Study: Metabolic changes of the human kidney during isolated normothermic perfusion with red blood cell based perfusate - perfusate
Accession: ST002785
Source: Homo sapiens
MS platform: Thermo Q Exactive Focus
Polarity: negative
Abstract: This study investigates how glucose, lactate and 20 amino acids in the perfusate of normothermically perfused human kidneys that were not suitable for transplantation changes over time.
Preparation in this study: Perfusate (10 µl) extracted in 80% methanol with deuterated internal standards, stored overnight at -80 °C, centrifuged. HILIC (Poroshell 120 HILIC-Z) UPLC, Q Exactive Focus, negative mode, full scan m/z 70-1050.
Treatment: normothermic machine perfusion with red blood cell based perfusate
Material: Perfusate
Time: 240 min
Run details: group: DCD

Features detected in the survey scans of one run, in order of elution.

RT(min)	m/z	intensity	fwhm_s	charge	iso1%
12.39	368.920	3.7e4	3	-	-
12.39	311.168	3.4e4	9	-	-
12.40	220.944	2.3e5	7	-	-
12.40	240.992	1.4e5	8	-	-
12.40	356.889	9.6e4	6	-	-
12.40	703.950	5.0e4	3	-	-
12.40	578.880	2.9e4	2	-	-
12.41	614.811	2.3e5	13	-	-
12.41	426.961	1.7e5	9	-	-
12.41	420.882	1.1e5	12	-	-
12.41	370.060	9.1e4	10	-	-
12.41	435.845	8.2e4	6	-	-
12.41	322.994	7.5e4	13	-	-
12.41	171.027	6.5e4	3	-	-
12.41	318.895	6.4e4	6	-	-
12.41	232.915	6.1e4	10	-	-
12.41	302.947	1.5e5	8	-	-
12.41	245.015	4.9e4	14	-	-
12.41	141.903	4.6e4	5	-	-
12.42	480.904	2.3e5	9	-	-
12.42	254.897	6.3e4	10	-	-
12.42	390.063	5.8e4	7	-	-
12.42	452.064	5.4e4	4	-	-
12.42	74.033	4.4e4	6	-	-
12.42	540.924	1.6e5	7	-	-
12.42	322.000	1.6e5	4	-	-
12.42	596.845	1.1e5	6	-	-
12.42	396.888	1.1e5	13	-	-
12.42	644.907	8.6e4	4	-	-
12.42	378.916	8.4e4	6	-	-
12.43	306.902	1.8e5	13	-	-
12.43	384.950	8.2e4	12	-	-
12.43	459.925	6.1e4	6	-	-
12.43	298.905	4.6e4	4	-	-
12.43	242.944	2.1e5	37	-	-
12.43	362.898	7.2e4	7	-	-
12.43	113.993	3.9e4	4	-	-
12.44	227.101	3.6e4	4	-	-
12.45	182.093	8.9e4	19	-	-
12.45	536.825	8.5e4	6	-	-
12.45	395.888	1.1e5	14	-	-
12.45	143.071	5.0e4	3	-	-
12.46	82.003	1.6e5	6	-	-
12.46	418.870	8.6e4	22	-	-
12.46	485.026	6.9e4	8	-	-
12.46	444.927	5.2e4	2	-	-
12.46	134.973	7.2e4	3	-	-
12.46	468.858	4.8e4	3	-	-
12.47	442.992	2.0e5	9	-	-
12.47	624.835	8.7e4	18	-	-
12.47	174.894	2.4e5	9	-	-
12.47	105.019	1.5e5	45	-	-
12.47	417.869	1.1e5	8	-	-
12.47	196.864	9.9e4	3	-	-
12.47	286.916	7.0e4	10	-	-
12.47	278.817	6.0e4	6	-	-
12.47	452.063	4.3e4	2	-	-
12.47	85.029	3.6e4	4	-	-
12.48	162.978	1.2e5	16	-	-
12.48	428.932	9.5e4	20	-	-
12.48	511.108	4.6e4	5	-	-
12.48	562.906	1.5e5	11	-	-
12.48	282.957	1.1e5	14	-	-
12.48	260.998	6.5e4	2	-	-
12.49	718.794	9.1e4	19	-	-
12.49	167.983	9.0e4	8	-	-
12.49	237.035	7.6e4	19	-	-
12.49	222.930	7.0e4	7	-	-
12.49	183.005	5.9e4	2	-	-
12.49	581.876	7.2e4	3	-	-
12.49	76.979	7.1e4	7	-	-
12.49	111.020	5.2e4	5	-	-
12.50	662.874	2.6e5	10	-	-
12.50	178.972	2.3e5	33	-	-
12.50	84.991	1.6e5	31	-	-
12.50	588.009	1.5e5	24	-	-
12.50	485.003	1.3e5	11	-	-
12.50	169.011	1.2e5	10	-	-
12.50	197.011	1.1e5	3	-	-
12.50	354.891	5.7e4	4	-	-
12.50	490.841	5.3e4	4	-	-
12.50	383.930	1.8e5	16	-	-
12.50	508.964	1.0e5	11	-	-
12.50	462.880	1.0e5	5	-	-
12.50	164.011	1.0e5	3	-	-
12.50	430.099	9.9e4	11	-	-
12.50	590.966	8.1e4	6	-	-
12.50	219.175	7.1e4	3	-	-
12.50	396.911	4.9e4	6	-	-
12.51	151.051	1.4e5	20	-	-
12.51	101.024	1.4e5	20	-	-
12.51	522.830	8.1e4	20	-	-
12.51	205.160	5.4e4	17	-	-
12.52	384.905	2.6e5	21	-	-
12.52	478.840	1.0e5	4	-	-
12.52	510.873	7.7e4	3	-	-
12.52	188.059	7.6e4	10	-	-
12.52	201.412	7.4e4	3	-	-
12.52	278.817	5.4e4	5	-	-
12.52	438.848	2.7e5	29	-	-
12.52	141.052	1.8e5	6	-	-
12.52	175.020	1.6e5	2	-	-
12.52	260.975	1.3e5	17	-	-
12.52	178.928	1.2e5	22	-	-
12.52	196.864	9.5e4	6	-	-
12.52	658.773	8.1e4	8	-	-
12.52	567.006	7.0e4	6	-	-
12.52	460.830	6.6e4	12	-	-
12.52	336.890	5.7e4	5	-	-
12.52	254.371	5.5e4	5	-	-
12.52	337.236	5.2e4	2	-	-
12.53	94.990	4.6e4	4	-	-
12.53	139.804	1.1e5	13	-	-
12.53	101.061	7.0e4	26	-	-
12.54	114.934	2.3e5	13	-	-
12.54	82.003	1.9e5	5	-	-
12.54	553.011	1.5e5	14	-	-
12.54	592.107	7.6e4	6	-	-
12.54	223.111	6.5e4	3	-	-
12.54	346.928	2.1e5	17	-	-
12.54	492.890	1.3e5	8	-	-
12.54	444.952	1.2e5	12	-	-
12.54	366.946	1.1e5	7	-	-
12.54	503.881	8.8e4	12	-	-
12.54	452.080	8.2e4	8	-	-
12.54	248.057	7.7e4	11	-	-
12.54	644.907	7.2e4	4	-	-
12.54	548.936	6.0e4	4	-	-
12.55	96.976	2.6e5	12	-	-
12.55	95.980	2.2e5	13	-	-
12.55	570.893	2.1e5	8	-	-
12.55	135.971	1.9e5	21	-	-
12.55	451.087	1.7e5	13	-	-
12.55	301.927	1.6e5	24	-	-
12.55	471.008	1.2e5	12	-	-
12.55	233.154	1.1e5	22	-	-
12.55	384.930	1.0e5	9	-	-
12.55	142.245	9.5e4	13	-	-
12.55	389.005	9.0e4	17	-	-
12.55	680.955	8.8e4	12	-	-
12.55	138.019	7.7e4	6	-	-
12.55	224.165	6.0e4	5	-	-
12.55	488.890	1.8e5	18	-	-
12.55	766.856	1.1e5	7	-	-
12.55	494.969	1.0e5	15	-	-
12.55	157.005	9.8e4	9	-	-
12.55	450.914	8.9e4	7	-	-
12.55	500.874	6.4e4	12	-	-
12.55	76.978	5.4e4	2	-	-
12.55	232.915	4.5e4	5	-	-
12.56	532.982	2.2e5	13	-	-
12.56	80.012	1.8e5	17	-	-
12.56	633.034	1.7e5	8	-	-
12.56	448.950	1.5e5	4	-	-
12.56	525.954	1.4e5	9	-	-
12.56	706.837	8.8e4	7	-	-
12.56	466.909	8.0e4	11	-	-
12.56	516.922	7.7e4	8	-	-
12.56	511.108	6.8e4	10	-	-
12.56	143.023	2.6e5	22	-	-
12.56	568.914	2.5e5	13	-	-
12.56	173.957	2.1e5	11	-	-
12.56	451.888	1.7e5	9	-	-
12.56	427.857	1.7e5	3	-	-
12.56	330.989	1.5e5	21	-	-
12.56	347.019	1.5e5	6	-	-
12.56	415.963	1.3e5	7	-	-
12.56	505.931	1.2e5	3	-	-
12.56	455.013	1.2e5	7	-	-
12.56	171.027	1.2e5	19	-	-
12.56	738.996	9.9e4	11	-	-
12.56	472.067	9.4e4	9	-	-
12.56	396.971	9.1e4	7	-	-
12.56	436.927	7.1e4	3	-	-
12.56	317.976	5.8e4	3	-	-
12.56	510.872	5.7e4	13	-	-
12.56	489.951	5.1e4	5	-	-
12.56	229.119	5.0e4	2	-	-
12.56	239.997	4.4e4	2	-	-
12.57	684.855	2.1e5	13	-	-
12.57	183.013	1.8e5	23	-	-
12.57	423.928	1.5e5	12	-	-
12.57	171.986	1.4e5	10	-	-
12.57	143.999	1.3e5	25	-	-
12.57	239.016	7.0e4	6	-	-
12.57	142.064	6.6e4	2	-	-
12.57	201.412	5.5e4	2	-	-
12.57	82.003	2.2e5	5	-	-
12.57	614.985	1.1e5	13	-	-
12.57	96.977	9.4e4	12	-	-
12.57	466.934	9.2e4	9	-	-
12.57	419.928	8.3e4	3	-	-
12.57	272.883	7.8e4	10	-	-
12.57	396.911	6.6e4	9	-	-
12.58	163.087	1.4e5	7	-	-
12.58	111.020	5.6e4	9	-	-
12.58	566.027	1.9e5	26	-	-
12.58	232.965	1.6e5	21	-	-
12.58	265.017	1.5e5	14	-	-
12.58	598.953	1.2e5	13	-	-
12.58	314.968	1.1e5	18	-	-
12.58	368.910	1.1e5	5	-	-
12.58	132.868	7.8e4	3	-	-
12.58	392.937	7.3e4	13	-	-
12.58	298.905	5.0e4	3	-	-
12.58	272.063	4.9e4	2	-	-
12.59	195.905	2.5e5	20	-	-
12.59	258.964	1.8e5	27	-	-
12.59	124.001	1.6e5	25	-	-
12.59	650.915	1.3e5	11	-	-
12.59	547.935	1.1e5	13	-	-
12.59	788.838	8.4e4	4	-	-
12.59	436.968	8.3e4	10	-	-
12.60	373.010	2.2e5	14	-	-
12.60	118.927	1.5e5	13	-	-
12.60	575.996	9.4e4	10	-	-
12.60	475.920	8.5e4	7	-	-
12.60	462.879	7.6e4	6	-	-
12.60	408.938	5.8e4	3	-	-
12.60	118.969	5.2e4	13	-	-
12.60	90.028	5.0e4	17	-	-
12.60	656.995	2.6e5	11	-	-
12.60	329.987	2.4e5	18	-	-
12.60	248.986	2.3e5	32	-	-
12.60	330.999	1.6e5	16	-	-
12.60	159.939	1.3e5	13	-	-
12.60	591.023	1.2e5	9	-	-
12.60	115.076	9.1e4	13	-	-
12.60	629.937	7.9e4	4	-	-
12.60	526.903	7.1e4	13	-	-
12.60	696.986	5.2e4	3	-	-
12.60	272.957	4.8e4	3	-	-
12.60	123.021	4.3e4	3	-	-
12.61	103.040	1.7e5	20	-	-
12.61	434.919	1.1e5	11	-	-
12.61	142.246	9.5e4	3	-	-
12.61	548.912	8.2e4	13	-	-
12.61	279.066	4.7e4	5	-	-
12.61	98.980	4.1e4	4	-	-
12.61	145.970	1.3e5	13	-	-
12.61	147.066	1.3e5	27	-	-
12.61	652.895	9.5e4	14	-	-
12.61	393.918	9.4e4	14	-	-
12.61	340.989	9.1e4	12	-	-
12.61	250.145	7.6e4	3	-	-
12.61	129.092	6.6e4	4	-	-
12.61	337.236	6.3e4	7	-	-
12.61	581.875	5.9e4	3	-	-
12.61	305.167	5.0e4	4	-	-
12.62	192.911	1.0e5	10	-	-
12.62	137.036	8.3e4	23	-	-
12.62	576.972	7.9e4	10	-	-
12.62	188.059	7.8e4	7	-	-
12.62	307.002	6.8e4	7	-	-
12.62	436.927	5.8e4	6	-	-
12.62	97.026	5.6e4	15	-	-
12.62	265.148	5.6e4	6	-	-
12.62	362.924	2.5e5	15	-	-
12.62	407.948	1.2e5	11	-	-
12.62	76.970	1.2e5	11	-	-
12.62	440.898	1.1e5	5	-	-
12.62	670.010	1.1e5	16	-	-
12.62	446.880	1.0e5	13	-	-
12.62	412.991	9.3e4	13	-	-
12.62	222.931	9.1e4	10	-	-
12.62	696.091	7.4e4	8	-	-
12.62	460.829	6.5e4	9	-	-
12.62	418.893	5.8e4	14	-	-
12.62	508.964	5.5e4	3	-	-
12.62	349.099	5.1e4	4	-	-
12.62	572.873	4.8e4	2	-	-
12.62	96.985	4.4e4	2	-	-
12.63	434.948	2.7e5	11	-	-
12.63	428.022	1.8e5	12	-	-
12.63	710.936	1.7e5	12	-	-
12.63	516.951	1.7e5	14	-	-
12.63	506.006	1.6e5	9	-	-
12.63	614.089	1.4e5	15	-	-
12.63	430.098	1.2e5	12	-	-
12.63	630.913	9.1e4	13	-	-
12.63	468.859	4.8e4	5	-	-
12.63	247.984	2.6e5	23	-	-
12.63	248.996	2.1e5	20	-	-
12.63	411.990	1.9e5	15	-	-
12.63	606.953	1.8e5	13	-	-
12.63	160.935	1.6e5	16	-	-
12.63	412.966	1.3e5	13	-	-
12.63	410.887	9.5e4	14	-	-
12.63	196.864	9.4e4	10	-	-
12.63	193.911	6.7e4	3	-	-
12.63	362.898	6.6e4	15	-	-
12.63	87.045	6.4e4	9	-	-
12.63	134.973	6.2e4	3	-	-
12.63	658.775	5.4e4	2	-	-
12.63	592.108	4.7e4	2	-	-
12.64	123.025	8.9e4	20	-	-
12.64	456.965	7.2e4	11	-	-
12.64	378.926	5.6e4	6	-	-
12.64	111.947	4.8e4	9	-	-
12.64	140.982	1.9e5	10	-	-
12.64	144.024	1.7e5	25	-	-
12.64	164.011	8.4e4	2	-	-
12.64	499.872	8.3e4	5	-	-
12.64	369.980	7.7e4	14	-	-
12.64	352.924	5.7e4	1	-	-
12.64	752.012	5.0e4	4	-	-
12.64	220.944	4.6e4	3	-	-
12.65	533.090	9.3e4	13	-	-
12.65	452.080	8.6e4	5	-	-
12.65	471.034	6.7e4	13	-	-
12.65	292.893	6.2e4	4	-	-
12.65	119.000	5.7e4	14	-	-
12.65	217.003	5.4e4	4	-	-
12.65	658.973	5.1e4	3	-	-
12.65	376.874	4.1e4	2	-	-
12.65	354.961	4.1e4	3	-	-
12.65	248.960	1.1e5	11	-	-
12.65	124.040	7.5e4	30	-	-
12.65	224.096	7.2e4	3	-	-
12.66	542.833	1.1e5	13	-	-
12.66	184.994	9.3e4	13	-	-
12.66	287.977	7.6e4	14	-	-
12.66	219.175	6.2e4	21	-	-
12.67	82.003	2.1e5	7	-	-
12.67	419.928	7.1e4	2	-	-
12.67	474.941	5.9e4	2	-	-
12.67	592.875	5.8e4	3	-	-
12.67	239.016	4.4e4	2	-	-
12.67	429.105	2.4e5	33	-	-
12.67	310.934	1.6e5	16	-	-
12.67	84.009	1.2e5	47	-	-
12.67	302.927	9.2e4	16	-	-
12.67	386.885	8.6e4	25	-	-
12.67	280.968	7.7e4	13	-	-
12.67	302.947	4.1e4	3	-	-
12.68	342.895	1.2e5	3	-	-
12.68	142.245	8.4e4	11	-	-
12.68	139.804	7.7e4	7	-	-
12.68	138.019	7.5e4	5	-	-
12.68	177.983	7.4e4	5	-	-
12.68	190.955	4.3e4	3	-	-
12.69	354.924	6.7e4	15	-	-
12.69	281.248	5.8e4	12	-	-
12.69	329.030	4.8e4	3	-	-
12.69	354.892	4.7e4	1	-	-
12.69	406.887	2.4e5	21	-	-
12.69	512.853	1.4e5	4	-	-
12.69	472.067	1.1e5	6	-	-
12.69	197.011	9.2e4	13	-	-
12.69	223.108	7.9e4	13	-	-
12.69	254.897	4.9e4	12	-	-
12.69	74.033	4.5e4	3	-	-
12.69	572.872	3.8e4	3	-	-
12.69	85.029	3.0e4	2	-	-
12.70	140.981	1.4e5	3	-	-
12.70	143.071	7.1e4	4	-	-
12.70	244.962	5.4e4	14	-	-
12.70	248.057	7.7e4	18	-	-
12.70	548.911	5.9e4	5	-	-
12.71	227.101	5.5e4	4	-	-
12.71	119.947	3.6e4	2	-	-
12.71	201.025	5.9e4	8	-	-
12.72	485.026	6.4e4	4	-	-
12.72	80.012	1.8e5	27	-	-
12.72	330.963	1.3e5	17	-	-
12.72	101.010	9.9e4	19	-	-
12.72	311.085	6.5e4	7	-	-
12.72	241.217	6.1e4	16	-	-
12.72	223.110	5.9e4	6	-	-
12.72	396.971	5.4e4	5	-	-
12.72	436.927	5.3e4	5	-	-
12.72	222.933	5.0e4	6	-	-
12.72	98.980	3.3e4	10	-	-
12.73	354.891	6.0e4	7	-	-
12.73	430.849	4.5e4	13	-	-
12.73	272.883	4.9e4	2	-	-
12.73	376.906	4.9e4	6	-	-
12.73	288.082	4.5e4	16	-	-
12.73	681.967	4.5e4	3	-	-
12.73	426.961	4.1e4	2	-	-
12.74	127.996	8.7e4	25	-	-
12.74	336.890	7.2e4	11	-	-
12.74	575.996	5.6e4	2	-	-
12.74	466.909	4.9e4	3	-	-
12.75	444.901	4.3e4	4	-	-
12.75	278.818	4.0e4	9	-	-
12.75	111.020	3.7e4	3	-	-
12.75	122.033	2.8e4	3	-	-
12.75	116.035	4.5e4	12	-	-
12.76	324.884	2.5e5	27	-	-
12.76	140.982	1.4e5	7	-	-
12.76	272.922	6.3e4	10	-	-
12.76	364.877	1.0e5	6	-	-
12.76	356.918	9.2e4	22	-	-
12.76	410.887	5.6e4	4	-	-
12.76	294.903	5.6e4	10	-	-
12.76	534.834	4.2e4	6	-	-
12.77	370.077	1.1e5	23	-	-
12.77	196.865	9.1e4	7	-	-
12.77	76.979	7.3e4	7	-	-
